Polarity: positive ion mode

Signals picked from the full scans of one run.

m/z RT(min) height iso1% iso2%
357.247 12.07 1.6e2 - -
454.260 12.13 1.2e3 27 5
277.170 12.15 2.0e2 23 -
579.246 12.17 1.1e2 - -
496.297 12.18 3.3e3 37 -
498.315 12.18 2.8e2 - -
518.289 12.18 1.6e2 - -
522.315 12.25 1.6e3 33 -
335.246 12.40 1.1e2 - -
480.279 12.48 1.5e2 27 -
522.317 12.53 8.6e2 31 -
509.254 12.91 1.6e2 33 -
531.232 12.91 1.5e2 - -
337.256 12.93 5.4e2 26 -
435.224 13.18 1.5e2 - -
263.228 13.18 9.8e1 - -
337.255 13.19 5.5e2 28 -
417.215 13.20 2.5e2 30 -
869.415 13.22 1.0e2 49 -
457.205 13.23 1.4e2 26 -
491.137 13.23 1.2e2 - -
337.256 13.49 1.4e2 - -
311.237 13.50 1.6e3 - -
447.221 13.50 6.4e2 - -
917.435 13.50 8.9e1 50 -
540.157 13.50 8.9e1 - -
965.449 13.50 7.4e2 53 18
1021.370 13.50 1.6e2 62 54
302.965 13.50 1.4e2 - -
506.229 13.50 1.4e2 - -
270.086 13.50 1.3e2 28 -
541.149 13.50 1.2e2 29 -
290.598 13.50 9.2e1 32 -
483.238 13.51 3.2e2 28 -
987.430 13.51 2.1e2 52 -
1021.358 13.51 1.8e2 57 50
511.188 13.51 1.2e2 60 -
465.229 13.52 7.8e2 28 -
312.246 13.52 4.7e2 19 -
505.218 13.53 5.4e2 26 8
